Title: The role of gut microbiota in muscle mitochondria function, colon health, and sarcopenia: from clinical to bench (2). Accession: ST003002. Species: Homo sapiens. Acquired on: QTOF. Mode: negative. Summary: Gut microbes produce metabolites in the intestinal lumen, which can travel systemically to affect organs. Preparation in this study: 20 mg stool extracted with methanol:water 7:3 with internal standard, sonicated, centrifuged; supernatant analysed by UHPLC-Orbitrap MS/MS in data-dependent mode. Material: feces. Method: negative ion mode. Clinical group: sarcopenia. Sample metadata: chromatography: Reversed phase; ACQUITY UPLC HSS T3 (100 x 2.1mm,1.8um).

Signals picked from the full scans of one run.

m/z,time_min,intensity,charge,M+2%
261.170,5.49,2.9e2,-,-
490.241,5.50,1.1e3,-,-
673.285,5.50,6.5e2,-,-
563.250,5.50,3.5e2,-,-
436.088,5.50,2.8e2,-,-
566.105,5.51,1.3e3,-,-
373.092,5.51,1.1e3,-,-
568.101,5.51,1.1e3,-,-
463.222,5.51,9.9e2,-,-
59.015,5.51,9.7e2,-,-
468.259,5.51,8.3e2,-,-
487.266,5.51,8.0e2,-,-
501.252,5.51,7.2e2,-,-
528.262,5.51,4.7e2,-,-
566.226,5.51,3.7e2,-,-
396.993,5.51,1.5e3,-,-
387.201,5.51,8.8e2,-,-
434.967,5.51,8.3e2,-,-
308.105,5.51,4.1e2,-,-
542.181,5.51,2.5e2,-,-
432.970,5.52,1.1e3,-,-
398.990,5.52,7.2e2,-,-
329.232,5.52,4.0e2,-,-
607.310,5.53,5.3e2,-,-
545.275,5.53,3.2e2,-,-
521.322,5.56,5.9e2,-,-
271.626,5.56,3.0e2,-,-
544.257,5.57,5.3e2,-,-
119.947,5.57,4.5e2,-,-
519.341,5.57,2.8e2,-,-
194.928,5.58,1.1e3,-,-
243.899,5.58,1.0e3,-,-
535.337,5.58,8.2e2,-,-
198.907,5.58,6.6e2,-,-
245.895,5.58,5.0e2,-,-
201.888,5.58,3.0e2,-,-
514.891,5.59,3.8e2,-,-
129.092,5.60,1.2e3,-,-
261.171,5.60,3.8e2,-,-
192.958,5.61,1.0e3,-,-
193.815,5.61,5.4e2,-,-
194.956,5.61,4.3e2,-,-
197.930,5.61,3.5e2,-,-
215.129,5.61,1.2e3,-,-
253.827,5.61,3.8e2,-,-
385.168,5.61,3.4e2,-,-
211.947,5.62,7.9e2,-,-
254.949,5.62,3.5e2,-,-
257.760,5.63,2.9e2,-,-
172.994,5.64,1.2e3,-,-
369.173,5.64,8.5e2,-,-
197.904,5.64,7.4e2,-,-
158.847,5.64,4.0e2,-,-
363.942,5.64,3.0e2,-,-
168.914,5.64,3.0e2,-,-
345.227,5.65,1.3e3,-,-
981.016,5.65,3.0e2,-,-
127.113,5.66,8.7e2,-,-
220.846,5.66,5.8e2,-,-
201.025,5.66,5.0e2,-,-
463.269,5.66,4.8e2,-,-
491.913,5.66,4.7e2,-,-
173.013,5.66,4.0e2,-,-
268.953,5.66,3.1e2,-,-
423.274,5.66,3.1e2,-,-
151.004,5.66,1.3e3,-,-
439.225,5.66,7.4e2,-,-
435.896,5.66,7.3e2,-,-
119.051,5.66,6.5e2,-,-
327.217,5.66,5.8e2,-,-
241.144,5.66,4.3e2,-,-
201.149,5.66,3.4e2,-,-
413.934,5.66,3.3e2,-,-
249.978,5.66,3.2e2,-,-
210.950,5.67,6.3e2,-,-
493.910,5.67,3.0e2,-,-
160.813,5.68,4.2e2,-,-
119.037,5.68,3.2e2,-,-
485.220,5.69,1.4e3,1,-
643.275,5.69,8.1e2,1,-
442.190,5.69,3.5e2,-,-
625.339,5.69,3.5e2,-,-
114.934,5.69,2.2e2,-,-
222.952,5.70,1.2e3,-,-
195.933,5.70,8.9e2,-,-
417.321,5.70,3.9e2,-,-
269.045,5.71,9.7e2,-,-
198.808,5.71,3.0e2,-,-
269.175,5.71,5.0e2,-,-
216.880,5.71,3.0e2,-,-
255.159,5.71,2.8e2,-,-
364.939,5.73,5.0e2,-,-
528.263,5.73,3.1e2,-,-
218.079,5.74,5.2e2,-,-
756.269,5.74,4.6e2,-,-
409.189,5.74,4.0e2,-,-
544.200,5.74,3.7e2,-,-
612.386,5.75,1.0e3,1,-
916.507,5.75,8.5e2,1,-
595.420,5.75,5.8e2,-,-
958.475,5.75,3.1e2,-,-
572.218,5.75,2.6e2,-,-
572.115,5.76,1.5e3,1,-
521.271,5.76,9.9e2,-,-
507.205,5.76,8.0e2,-,-
951.478,5.76,5.5e2,-,-
508.227,5.76,5.4e2,-,-
183.139,5.76,4.6e2,-,-
555.241,5.76,4.3e2,-,-
536.139,5.76,3.5e2,-,-
571.217,5.77,6.7e2,-,-
550.185,5.77,6.6e2,-,-
136.891,5.77,3.6e2,-,-
489.282,5.78,9.0e2,-,-
503.266,5.78,8.0e2,-,-
530.129,5.79,5.8e2,-,-
103.977,5.79,4.3e2,-,-
565.269,5.79,4.0e2,-,-
566.105,5.80,1.2e3,-,-
553.336,5.80,8.4e2,-,-
405.014,5.80,4.2e2,-,-
503.231,5.80,3.6e2,-,-
173.118,5.80,3.8e2,-,-
262.620,5.81,6.3e2,-,-
463.223,5.81,6.1e2,-,-
217.850,5.81,3.3e2,-,-
522.305,5.82,9.7e2,-,-
256.822,5.82,4.4e2,-,-
177.845,5.82,4.0e2,-,-
216.880,5.82,3.1e2,-,-
981.015,5.83,3.2e2,-,-
311.998,5.83,3.0e2,-,-
257.175,5.84,3.3e2,-,-
485.220,5.85,1.5e3,1,-
498.288,5.85,1.4e3,1,-
506.311,5.85,5.6e2,-,-
521.922,5.85,5.0e2,-,-
643.273,5.85,3.3e2,-,-
151.004,5.85,6.5e2,-,-
383.074,5.85,6.0e2,-,-
501.320,5.85,5.2e2,-,-
119.037,5.85,4.2e2,-,-
523.919,5.85,4.0e2,-,-
360.108,5.85,3.8e2,-,-
386.048,5.85,3.6e2,-,-
286.047,5.86,1.5e3,-,-
514.283,5.86,1.2e3,-,-
337.048,5.86,9.3e2,-,-
415.063,5.86,9.2e2,-,-
728.012,5.86,5.8e2,-,-
488.931,5.86,3.4e2,-,-
490.241,5.87,7.1e2,-,-
257.082,5.87,5.1e2,-,-
164.011,5.87,3.9e2,-,-
339.046,5.87,3.3e2,-,-
359.030,5.87,2.8e2,-,-
811.533,5.88,9.9e2,1,-
487.265,5.88,6.0e2,-,-
525.212,5.88,5.3e2,-,-
530.128,5.88,4.6e2,-,-
409.051,5.88,4.0e2,-,-
484.272,5.88,3.7e2,-,-
195.768,5.88,3.1e2,-,-
103.977,5.88,3.0e2,-,-
365.209,5.89,5.0e2,-,-
583.292,5.89,4.4e2,-,-
749.279,5.89,4.0e2,-,-
392.227,5.90,5.0e2,-,-
401.086,5.90,4.3e2,-,-
479.190,5.90,3.8e2,-,-
229.144,5.90,2.8e2,-,-
285.040,5.90,7.2e2,-,-
508.326,5.91,1.1e3,-,-
258.819,5.91,4.0e2,-,-
255.160,5.91,3.4e2,-,-
477.176,5.91,3.1e2,-,-
254.949,5.93,3.5e2,-,-
605.296,5.94,1.5e3,1,-
585.308,5.94,6.4e2,-,-
492.332,5.94,4.6e2,-,-
463.268,5.94,3.9e2,-,-
218.877,5.94,3.6e2,-,-
668.292,5.94,2.9e2,-,-
520.909,5.94,2.7e2,-,-
257.175,5.95,3.7e2,-,-
138.019,5.95,3.0e2,-,-
119.947,5.95,4.9e2,-,-
217.850,5.95,4.4e2,-,-
311.998,5.95,4.3e2,-,-
179.841,5.95,4.0e2,-,-
270.974,5.95,2.7e2,-,-
485.219,5.95,2.6e2,-,-
243.160,5.96,4.2e2,-,-
125.874,5.96,3.6e2,-,-
513.287,5.97,3.3e2,-,-
999.475,5.98,3.1e2,-,-
981.015,5.98,3.0e2,-,-
194.928,5.99,8.8e2,-,-
323.184,5.99,5.8e2,-,-
166.866,5.99,4.2e2,-,-
283.191,5.99,3.1e2,-,-
487.195,6.00,9.4e2,-,-
413.199,6.00,8.4e2,-,-
426.066,6.00,7.2e2,-,-
263.628,6.00,3.4e2,-,-
173.013,6.00,3.3e2,-,-
158.847,6.00,2.9e2,-,-
464.301,6.01,5.5e2,-,-
281.175,6.01,4.6e2,-,-
279.233,6.01,3.3e2,-,-
127.871,6.01,3.1e2,-,-
489.212,6.02,1.2e3,-,-
186.121,6.04,3.1e2,-,-
590.304,6.05,4.3e2,-,-
303.068,6.05,4.3e2,-,-
391.982,6.05,1.2e3,-,-
389.985,6.05,1.2e3,-,-
167.144,6.05,8.6e2,-,-
314.115,6.05,5.3e2,-,-
327.112,6.05,3.9e2,-,-
315.050,6.05,3.4e2,-,-
356.006,6.06,1.4e3,-,-
330.086,6.06,1.3e3,-,-
523.172,6.06,5.6e2,-,-
349.092,6.06,4.3e2,-,-
467.300,6.06,4.0e2,-,-
183.140,6.06,3.1e2,-,-
601.185,6.06,2.6e2,-,-
448.305,6.07,9.8e2,-,-
272.129,6.07,8.2e2,-,-
222.831,6.08,5.3e2,-,-
173.012,6.10,4.6e2,-,-
194.956,6.10,3.9e2,-,-
177.845,6.10,3.8e2,-,-
442.280,6.10,3.4e2,-,-
119.037,6.10,3.0e2,-,-
495.331,6.11,7.9e2,-,-
193.815,6.12,4.4e2,-,-
484.236,6.12,4.1e2,-,-
323.199,6.14,7.3e2,-,-
412.086,6.14,6.5e2,-,-
414.084,6.14,5.0e2,-,-
241.144,6.14,3.9e2,-,-
279.123,6.15,1.2e3,-,-
240.159,6.15,5.1e2,-,-
496.273,6.16,3.1e2,-,-
298.144,6.17,4.5e2,-,-
532.143,6.18,7.3e2,-,-
492.256,6.18,7.2e2,-,-
465.237,6.18,6.8e2,-,-
489.281,6.18,6.6e2,-,-
527.228,6.18,5.8e2,-,-
485.185,6.18,4.0e2,-,-
971.481,6.18,3.9e2,-,-
550.188,6.18,2.7e2,-,-
983.990,6.19,4.1e2,-,-
879.525,6.19,4.1e2,-,-
556.218,6.20,1.5e3,1,-
529.200,6.20,4.3e2,-,-
572.185,6.20,3.5e2,-,-
569.208,6.20,4.3e2,-,-
136.892,6.20,3.8e2,-,-
187.096,6.20,3.6e2,-,-
591.189,6.20,3.4e2,-,-
285.124,6.21,5.7e2,-,-
405.263,6.21,3.4e2,-,-
257.168,6.22,4.2e2,-,-
467.210,6.23,6.5e2,-,-
129.092,6.23,5.0e2,-,-
317.148,6.23,4.3e2,-,-
159.045,6.24,6.6e2,-,-
204.030,6.24,5.2e2,-,-
145.864,6.24,2.6e2,-,-
249.015,6.25,1.3e3,-,-
258.819,6.25,3.4e2,-,-
371.189,6.25,3.0e2,-,-
342.155,6.25,1.2e3,-,-
177.845,6.25,3.6e2,-,-
179.841,6.25,3.2e2,-,-
182.929,6.25,2.9e2,-,-
315.135,6.26,1.0e3,-,-
274.144,6.26,7.4e2,-,-
441.998,6.26,5.9e2,-,-
440.001,6.26,5.8e2,-,-
404.023,6.26,5.2e2,-,-
467.300,6.26,4.1e2,-,-
393.152,6.26,3.6e2,-,-
279.233,6.26,3.0e2,-,-
299.186,6.27,8.6e2,-,-
210.949,6.27,7.5e2,-,-
307.118,6.27,4.0e2,-,-
981.014,6.29,2.7e2,-,-
173.013,6.30,3.9e2,-,-
183.102,6.30,6.1e2,-,-
139.112,6.30,4.8e2,-,-
553.223,6.30,4.2e2,-,-
311.185,6.30,3.6e2,-,-
257.173,6.30,2.8e2,-,-
530.128,6.31,1.4e3,1,69
833.515,6.31,1.2e3,1,-
487.265,6.31,1.1e3,1,-
554.346,6.31,1.0e3,1,-
427.177,6.31,7.6e2,-,-
222.831,6.31,4.9e2,-,-
520.908,6.31,3.2e2,-,-
525.212,6.32,1.0e3,1,-
570.100,6.32,7.8e2,-,-
877.511,6.32,7.5e2,1,-
912.474,6.32,3.7e2,-,-
587.174,6.32,3.6e2,-,-
255.159,6.32,3.1e2,-,-
583.292,6.33,3.8e2,-,-
548.172,6.33,3.7e2,-,-
566.227,6.34,4.2e2,-,-
505.326,6.34,3.9e2,-,-
329.232,6.34,3.8e2,-,-
501.251,6.34,5.3e2,-,-
563.252,6.34,4.2e2,-,-
241.793,6.34,4.0e2,-,-
519.342,6.34,4.0e2,-,-
241.145,6.34,3.9e2,-,-
629.223,6.34,3.8e2,-,-
415.215,6.35,7.5e2,-,-
513.150,6.35,4.9e2,-,-
253.826,6.35,3.4e2,-,-
570.341,6.37,1.5e3,1,-
257.175,6.37,2.8e2,-,-
528.263,6.37,2.5e2,-,-
589.301,6.38,9.3e2,-,-
166.866,6.38,3.5e2,-,-
466.243,6.39,5.4e2,-,-
258.819,6.39,4.0e2,-,-
285.207,6.40,9.5e2,-,-
513.287,6.40,3.6e2,-,-
327.217,6.41,5.1e2,-,-
439.224,6.42,9.4e2,-,-
572.184,6.42,6.7e2,-,-
556.218,6.43,1.4e3,1,-
463.269,6.43,1.0e3,-,-
591.189,6.43,4.9e2,-,-
529.199,6.43,4.0e2,-,-
603.279,6.43,3.2e2,-,-
569.207,6.44,6.5e2,-,-
965.469,6.44,5.5e2,-,-
943.449,6.44,1.1e3,1,-
585.193,6.44,7.8e2,-,-
494.226,6.44,7.2e2,-,-
315.087,6.44,6.7e2,-,-
632.041,6.44,5.6e2,-,-
710.373,6.44,4.9e2,-,-
634.039,6.45,5.7e2,-,-
317.149,6.45,5.4e2,-,-
285.124,6.45,4.5e2,-,-
569.170,6.45,3.9e2,-,-
173.013,6.45,2.9e2,-,-
587.286,6.46,9.4e2,1,-
554.347,6.46,7.2e2,-,-
114.934,6.48,3.9e2,-,-
141.128,6.49,7.9e2,-,-
256.822,6.49,4.1e2,-,-
194.956,6.49,3.7e2,-,-
479.192,6.49,2.9e2,-,-
416.196,6.50,1.1e3,1,-
418.212,6.50,8.0e2,-,-
203.832,6.50,5.6e2,-,-
329.232,6.50,5.3e2,-,-
166.865,6.50,4.2e2,-,-
173.013,6.53,4.3e2,-,-
418.324,6.53,3.0e2,-,-
179.841,6.53,3.0e2,-,-
529.868,6.53,3.0e2,-,-
217.851,6.53,2.9e2,-,-
153.868,6.54,3.4e2,-,-
197.930,6.54,3.4e2,-,-
78.960,6.55,3.8e2,-,-
158.847,6.55,3.1e2,-,-
119.947,6.57,6.2e2,-,-
449.054,6.57,3.7e2,-,-
206.975,6.57,2.8e2,-,-
465.285,6.58,2.6e2,-,-
200.138,6.59,2.4e2,-,-
327.217,6.59,6.4e2,-,-
443.255,6.60,1.3e3,1,-
470.274,6.60,6.7e2,-,-
257.175,6.60,3.7e2,-,-
441.240,6.60,3.1e2,-,-
198.907,6.61,7.2e2,-,-
369.173,6.61,3.4e2,-,-
254.623,6.63,9.8e2,-,-
510.251,6.64,8.7e2,-,-
286.126,6.64,2.9e2,-,-
363.941,6.64,3.7e2,-,-
567.198,6.65,5.8e2,-,-
195.768,6.66,4.0e2,-,-
255.124,6.66,4.0e2,-,-
326.013,6.66,3.5e2,-,-
567.153,6.67,5.0e2,-,-
182.930,6.67,3.3e2,-,-
389.268,6.68,4.3e2,-,-
520.326,6.69,1.4e3,1,-
